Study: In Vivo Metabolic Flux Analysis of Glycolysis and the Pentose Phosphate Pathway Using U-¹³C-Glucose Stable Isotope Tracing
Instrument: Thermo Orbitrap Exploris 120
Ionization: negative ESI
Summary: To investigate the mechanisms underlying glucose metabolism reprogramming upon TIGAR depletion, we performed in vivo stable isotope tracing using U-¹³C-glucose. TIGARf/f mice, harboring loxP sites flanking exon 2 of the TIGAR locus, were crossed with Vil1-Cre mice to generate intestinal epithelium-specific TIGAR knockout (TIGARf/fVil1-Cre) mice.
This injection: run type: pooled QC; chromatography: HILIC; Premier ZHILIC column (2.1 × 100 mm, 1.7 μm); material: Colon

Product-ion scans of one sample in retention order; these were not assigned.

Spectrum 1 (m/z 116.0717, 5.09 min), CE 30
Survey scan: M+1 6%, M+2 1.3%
116.0719 [100]  99.9264 [20]

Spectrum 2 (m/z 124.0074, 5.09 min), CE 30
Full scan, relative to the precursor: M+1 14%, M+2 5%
124.0075 [100]  106.0842 [6]  79.9572 [29]  79.9524 [7]  51.0035 [4]

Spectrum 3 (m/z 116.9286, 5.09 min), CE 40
100.9259 [94]  90.0098 [100]  82.0944 [13]  74.0250 [51]  66.0098 [25]

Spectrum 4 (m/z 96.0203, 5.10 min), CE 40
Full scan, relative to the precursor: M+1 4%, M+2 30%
96.0205 [100]  70.4261 [2]  69.0096 [2]  59.5825 [2]  58.1828 [3]

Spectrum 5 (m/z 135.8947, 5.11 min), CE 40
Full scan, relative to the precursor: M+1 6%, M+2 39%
135.8951 [100]  100.9266 [5]  93.0209 [17]  75.0089 [3]  66.0101 [9]  65.0150 [6]

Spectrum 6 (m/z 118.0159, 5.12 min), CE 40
118.0159 [100]  100.9261 [18]  90.0097 [32]  74.0250 [15]  66.0099 [9]

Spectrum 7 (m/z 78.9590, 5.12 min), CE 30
78.9591 [100]

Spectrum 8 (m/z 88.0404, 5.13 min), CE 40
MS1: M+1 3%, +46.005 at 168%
88.0405 [100]  70.4519 [2]

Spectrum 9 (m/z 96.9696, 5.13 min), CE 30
96.9698 [71]  78.9591 [100]

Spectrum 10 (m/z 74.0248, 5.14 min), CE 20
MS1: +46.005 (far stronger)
74.0247 [100]

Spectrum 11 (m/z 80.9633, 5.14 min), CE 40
80.9633 [100]  65.5014 [3]  57.2584 [4]  52.4165 [4]

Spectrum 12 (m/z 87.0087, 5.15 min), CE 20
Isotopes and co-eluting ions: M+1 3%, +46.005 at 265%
87.0088 [100]  59.0139 [4]

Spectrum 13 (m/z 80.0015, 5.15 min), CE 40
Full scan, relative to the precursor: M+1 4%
80.0017 [100]  79.9633 [9]  79.9577 [5]  78.9591 [5]

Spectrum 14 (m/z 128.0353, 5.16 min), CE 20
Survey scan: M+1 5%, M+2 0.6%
128.0355 [100]  84.0456 [1]

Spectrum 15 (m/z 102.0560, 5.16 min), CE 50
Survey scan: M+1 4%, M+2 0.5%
102.0562 [100]  84.0457 [1]

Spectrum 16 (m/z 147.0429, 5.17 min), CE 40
129.0391 [60]  119.0242 [1]  103.0596 [100]  102.0562 [26]  92.0130 [1]  86.0330 [2]  66.0099 [2]  59.0139 [3]

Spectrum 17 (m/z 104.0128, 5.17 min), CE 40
104.0128 [100]  100.2926 [6]  70.5893 [5]

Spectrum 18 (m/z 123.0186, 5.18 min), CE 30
96.3685 [27]  79.9575 [100]  76.9017 [21]  54.3367 [24]  51.5701 [22]  51.0332 [25]

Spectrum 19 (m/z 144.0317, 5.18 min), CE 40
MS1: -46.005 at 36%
144.0317 [100]  117.0211 [15]  100.9339 [26]  99.9263 [12]  90.0101 [7]  84.9387 [10]  52.0311 [4]

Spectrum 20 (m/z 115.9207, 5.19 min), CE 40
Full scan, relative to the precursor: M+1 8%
115.9208 [100]  110.0588 [1]  99.9259 [29]  87.9831 [1]  72.0172 [2]  70.0294 [1]  67.0686 [1]

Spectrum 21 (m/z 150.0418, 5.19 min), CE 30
122.4671 [100]  107.4974 [80]  104.3541 [87]  103.7260 [73]  64.3032 [92]  61.4240 [89]  55.1320 [98]  52.3992 [93]  50.4334 [90]

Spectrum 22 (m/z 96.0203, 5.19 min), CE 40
96.0204 [100]  96.0095 [15]

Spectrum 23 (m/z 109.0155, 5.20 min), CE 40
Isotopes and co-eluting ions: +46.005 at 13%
109.0158 [100]  82.6807 [6]  82.5511 [6]

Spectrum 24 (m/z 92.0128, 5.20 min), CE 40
72.9947 [28]  66.0100 [100]  65.0147 [71]  62.9490 [31]

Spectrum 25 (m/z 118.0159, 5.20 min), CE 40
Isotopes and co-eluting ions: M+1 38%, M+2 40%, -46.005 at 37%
118.0161 [100]  101.9243 [30]  100.9263 [56]  90.0101 [55]  74.0251 [48]

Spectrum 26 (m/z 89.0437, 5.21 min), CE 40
89.0435 [100]  73.9805 [7]  71.0140 [24]  59.0139 [9]

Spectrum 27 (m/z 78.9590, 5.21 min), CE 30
79.0175 [1]  78.9590 [100]  78.9189 [2]

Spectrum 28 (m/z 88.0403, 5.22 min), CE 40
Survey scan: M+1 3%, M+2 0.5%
88.0631 [1]  88.0404 [100]

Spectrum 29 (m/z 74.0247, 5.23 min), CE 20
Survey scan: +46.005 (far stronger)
74.0248 [100]  57.6949 [2]

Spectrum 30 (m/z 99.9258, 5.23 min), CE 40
100.0036 [1]  99.9257 [100]
